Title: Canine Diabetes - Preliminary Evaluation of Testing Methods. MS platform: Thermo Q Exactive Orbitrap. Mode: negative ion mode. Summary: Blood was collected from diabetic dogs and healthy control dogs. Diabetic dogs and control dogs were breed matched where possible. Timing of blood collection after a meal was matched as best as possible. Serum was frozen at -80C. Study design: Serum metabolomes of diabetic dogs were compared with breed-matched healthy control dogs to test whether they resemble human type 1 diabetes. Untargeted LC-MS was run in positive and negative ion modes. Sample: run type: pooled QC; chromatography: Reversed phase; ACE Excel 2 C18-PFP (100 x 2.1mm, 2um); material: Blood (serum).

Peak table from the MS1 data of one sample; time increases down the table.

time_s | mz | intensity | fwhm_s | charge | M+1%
442 | 225.063 | 6.4e4 | 2 | - | -
442 | 375.038 | 5.7e4 | 1 | - | -
443 | 98.024 | 1.6e5 | 19 | - | -
443 | 93.034 | 1.2e5 | 5 | 1 | 9
443 | 302.949 | 8.9e4 | 4 | - | -
443 | 110.036 | 7.9e4 | 107 | - | -
443 | 230.950 | 5.7e4 | 4 | - | -
443 | 240.979 | 2.3e5 | 5 | - | -
443 | 92.025 | 1.4e5 | 3 | - | -
444 | 284.969 | 5.7e4 | 5 | - | -
445 | 92.007 | 1.9e5 | 18 | - | -
446 | 124.040 | 8.3e4 | 3 | - | -
446 | 92.025 | 1.3e5 | 3 | - | -
446 | 259.013 | 1.1e5 | 4 | - | -
446 | 283.080 | 6.9e4 | 2 | - | -
446 | 187.014 | 5.5e4 | 4 | - | -
447 | 261.134 | 3.1e5 | 4 | 1 | 15
447 | 131.071 | 1.6e5 | 6 | 1 | 8
447 | 197.043 | 2.9e5 | 4 | - | -
447 | 203.997 | 1.3e5 | 3 | - | -
447 | 370.078 | 1.2e5 | 2 | 1 | 19
448 | 92.025 | 1.2e5 | 2 | - | -
448 | 151.040 | 7.8e4 | 3 | - | -
448 | 229.156 | 7.8e4 | 2 | - | -
448 | 221.093 | 5.8e4 | 2 | - | -
448 | 113.024 | 2.1e5 | 2 | 1 | 8
448 | 257.064 | 2.0e5 | 2 | 1 | 13
448 | 319.034 | 5.8e4 | 2 | - | -
448 | 249.038 | 2.2e5 | 2 | 1 | 14
449 | 140.047 | 8.9e4 | 82 | - | -
449 | 343.067 | 7.6e4 | 2 | - | -
449 | 109.041 | 1.8e5 | 107 | - | -
450 | 239.069 | 2.1e5 | 2 | 1 | 12
450 | 261.051 | 1.3e5 | 2 | 1 | 10
450 | 315.070 | 1.1e5 | 2 | - | -
450 | 301.069 | 9.1e4 | 2 | - | -
450 | 429.174 | 8.4e4 | 1 | - | -
450 | 331.035 | 6.7e4 | 1 | - | -
450 | 303.017 | 6.7e4 | 2 | - | -
450 | 185.082 | 6.4e4 | 2 | - | -
450 | 162.839 | 4.3e5 | 35 | - | -
450 | 287.045 | 3.8e5 | 2 | 1 | 12
450 | 293.062 | 2.0e5 | 2 | 1 | 15
450 | 355.032 | 1.0e5 | 2 | 1 | 11
450 | 124.052 | 7.7e4 | 94 | - | -
450 | 148.052 | 6.3e4 | 71 | - | -
450 | 277.016 | 5.8e4 | 2 | - | -
450 | 209.068 | 2.6e5 | 2 | 1 | 8
451 | 317.034 | 1.2e5 | 2 | 1 | 15
451 | 189.113 | 2.1e5 | 3 | - | -
451 | 92.025 | 1.2e5 | 3 | - | -
452 | 208.062 | 9.5e4 | 2 | - | -
452 | 187.098 | 1.4e5 | 5 | 1 | 12
452 | 181.051 | 3.3e5 | 2 | 1 | 12
453 | 92.025 | 1.2e5 | 2 | - | -
454 | 180.900 | 7.6e4 | 79 | - | -
454 | 157.051 | 1.1e5 | 3 | - | -
454 | 310.931 | 9.9e4 | 66 | - | -
454 | 172.098 | 7.9e4 | 2 | - | -
454 | 106.041 | 3.4e5 | 104 | - | -
454 | 136.052 | 1.4e5 | 87 | - | -
454 | 246.992 | 9.7e4 | 2 | - | -
455 | 222.077 | 1.7e5 | 2 | 1 | 13
455 | 215.092 | 2.0e5 | 2 | 1 | 10
455 | 113.024 | 1.3e5 | 2 | - | -
455 | 257.064 | 1.3e5 | 2 | 1 | 10
455 | 171.066 | 7.5e4 | 2 | - | -
456 | 188.093 | 1.3e5 | 2 | - | -
456 | 92.025 | 1.2e5 | 4 | - | -
456 | 199.059 | 1.0e5 | 2 | - | -
457 | 170.944 | 6.3e4 | 13 | - | -
457 | 248.960 | 1.4e5 | 60 | - | -
457 | 197.963 | 6.7e4 | 12 | - | -
457 | 224.056 | 2.1e5 | 2 | - | -
457 | 342.076 | 6.6e4 | 2 | 1 | 20
458 | 410.191 | 2.6e5 | 1 | 1 | 31
458 | 432.173 | 2.3e5 | 2 | 1 | 37
458 | 97.004 | 1.8e5 | 3 | - | -
458 | 336.059 | 1.3e5 | 2 | 1 | 29
458 | 157.051 | 8.3e4 | 2 | - | -
458 | 494.144 | 8.0e4 | 2 | 1 | 39
458 | 264.060 | 7.5e4 | 2 | - | -
458 | 116.050 | 7.0e4 | 1 | - | -
458 | 132.995 | 6.2e4 | 2 | - | -
458 | 323.041 | 5.9e4 | 2 | - | -
458 | 261.041 | 3.9e5 | 2 | 1 | 11
458 | 339.057 | 3.2e5 | 3 | 1 | 14
458 | 491.125 | 2.0e5 | 1 | 1 | 29
458 | 165.019 | 1.7e5 | 2 | - | -
458 | 249.088 | 1.5e5 | 2 | 1 | 16
458 | 133.014 | 1.3e5 | 2 | - | -
458 | 239.059 | 1.3e5 | 1 | 1 | 16
458 | 497.141 | 1.2e5 | 2 | 1 | 25
458 | 349.013 | 1.2e5 | 3 | 1 | 21
458 | 175.097 | 1.4e5 | 2 | - | -
458 | 401.028 | 1.1e5 | 3 | 1 | 25
458 | 323.012 | 9.1e4 | 3 | 1 | 22
458 | 92.928 | 6.7e4 | 74 | - | -
458 | 288.060 | 6.5e4 | 2 | - | -
459 | 329.029 | 6.8e4 | 3 | - | -
460 | 228.981 | 1.2e5 | 3 | 1 | 9
460 | 89.024 | 1.9e5 | 55 | - | -
460 | 230.013 | 1.2e5 | 2 | - | -
461 | 188.035 | 7.6e4 | 3 | 1 | 16
461 | 369.011 | 7.6e4 | 2 | - | -
461 | 316.996 | 5.7e4 | 2 | - | -
461 | 301.024 | 2.8e5 | 2 | 1 | 12
461 | 307.041 | 1.2e5 | 2 | 1 | 14
461 | 217.072 | 9.8e4 | 2 | - | -
461 | 207.043 | 6.4e4 | 2 | - | -
461 | 211.061 | 5.9e4 | 2 | - | -
462 | 92.025 | 1.2e5 | 8 | - | -
463 | 138.056 | 7.9e4 | 2 | - | -
464 | 301.177 | 1.4e5 | 2 | 1 | 14
464 | 172.098 | 1.9e5 | 2 | 1 | 8
464 | 187.098 | 4.4e5 | 2 | 1 | 10
465 | 293.114 | 1.2e5 | 2 | 1 | 19
465 | 157.051 | 6.9e4 | 3 | - | -
465 | 189.113 | 2.9e5 | 2 | 1 | 11
467 | 218.997 | 3.7e5 | 4 | 1 | 9
468 | 98.024 | 1.1e5 | 22 | - | -
468 | 129.019 | 9.1e4 | 2 | - | -
468 | 301.091 | 6.9e4 | 2 | - | -
468 | 199.059 | 7.5e4 | 2 | - | -
469 | 137.024 | 5.6e4 | 3 | - | -
470 | 201.077 | 9.1e4 | 3 | 1 | 10
471 | 294.102 | 2.4e5 | 2 | 1 | 13
471 | 92.025 | 1.1e5 | 1 | - | -
471 | 243.018 | 1.8e5 | 2 | 1 | 10
471 | 241.119 | 1.5e5 | 2 | 1 | 12
471 | 249.036 | 1.0e5 | 2 | - | -
472 | 158.082 | 1.8e5 | 2 | - | -
473 | 189.113 | 6.2e4 | 2 | - | -
473 | 212.002 | 3.3e5 | 2 | 1 | 8
473 | 92.025 | 9.2e4 | 1 | - | -
473 | 315.192 | 3.6e5 | 2 | 1 | 18
473 | 276.000 | 1.7e5 | 2 | 1 | 12
474 | 297.095 | 2.4e5 | 2 | 1 | 14
474 | 265.085 | 9.4e4 | 2 | 1 | 17
474 | 359.066 | 6.5e4 | 2 | 1 | 14
475 | 190.051 | 7.7e4 | 2 | - | -
475 | 137.024 | 9.9e4 | 2 | - | -
476 | 243.171 | 9.2e4 | 2 | 1 | 13
476 | 134.061 | 2.9e5 | 2 | 1 | 7
476 | 308.009 | 2.7e5 | 2 | 1 | 13
476 | 236.010 | 2.3e5 | 2 | 1 | 12
476 | 314.026 | 1.5e5 | 2 | 1 | 14
476 | 214.028 | 9.1e4 | 2 | 1 | 24
476 | 375.996 | 7.9e4 | 2 | 1 | 15
476 | 379.091 | 7.1e4 | 1 | 1 | 19
476 | 154.974 | 6.5e4 | 121 | - | -
476 | 357.109 | 5.6e4 | 2 | - | -
476 | 164.836 | 2.1e5 | 6 | - | -
476 | 189.113 | 5.8e4 | 2 | - | -
476 | 152.979 | 1.9e5 | 192 | - | -
476 | 261.007 | 1.4e5 | 2 | 1 | 17
477 | 331.091 | 3.7e5 | 2 | 1 | 14
477 | 393.062 | 8.9e4 | 2 | 1 | 19
477 | 145.062 | 8.9e4 | 2 | - | -
477 | 181.051 | 8.2e4 | 2 | - | -
477 | 230.956 | 7.2e4 | 54 | - | -
477 | 321.062 | 6.2e4 | 2 | - | -
477 | 399.078 | 5.7e4 | 2 | - | -
478 | 239.090 | 9.6e4 | 2 | - | -
478 | 230.997 | 9.1e4 | 2 | - | -
478 | 245.129 | 3.3e5 | 2 | 1 | 15
478 | 291.135 | 1.5e5 | 2 | 1 | 15
478 | 142.066 | 1.1e5 | 2 | - | -
478 | 349.069 | 8.4e4 | 3 | 1 | 15
478 | 359.098 | 7.0e4 | 3 | 1 | 15
479 | 271.080 | 3.2e5 | 2 | 1 | 11
479 | 333.050 | 1.0e5 | 2 | 1 | 14
479 | 228.981 | 1.4e5 | 2 | 1 | 10
479 | 92.025 | 1.0e5 | 3 | - | -
479 | 83.050 | 9.4e4 | 2 | - | -
479 | 339.067 | 7.0e4 | 2 | - | -
479 | 233.103 | 8.4e4 | 2 | - | -
479 | 199.059 | 1.1e5 | 3 | - | -
479 | 129.019 | 1.1e5 | 2 | - | -
480 | 229.108 | 1.4e5 | 2 | 1 | 11
480 | 201.077 | 8.8e4 | 2 | 1 | 9
481 | 92.025 | 9.6e4 | 2 | - | -
481 | 227.002 | 9.4e4 | 3 | - | -
481 | 157.087 | 6.6e4 | 2 | - | -
481 | 275.023 | 6.1e4 | 3 | - | -
482 | 189.113 | 1.9e5 | 2 | 1 | 11
483 | 172.098 | 3.5e5 | 2 | 1 | 8
483 | 121.030 | 2.0e5 | 11 | - | -
483 | 241.119 | 1.5e5 | 2 | 1 | 11
484 | 92.025 | 9.5e4 | 6 | - | -
484 | 145.087 | 9.3e4 | 11 | 1 | 9
484 | 141.056 | 6.0e4 | 2 | - | -
485 | 271.080 | 1.9e5 | 2 | 1 | 9
485 | 83.050 | 5.7e4 | 2 | - | -
485 | 333.050 | 5.6e4 | 2 | - | -
485 | 217.108 | 1.0e5 | 2 | - | -
485 | 243.171 | 9.1e4 | 2 | 1 | 13
485 | 131.071 | 4.4e5 | 3 | 1 | 6
486 | 253.069 | 3.2e5 | 2 | 1 | 12
486 | 315.040 | 2.3e5 | 2 | 1 | 12
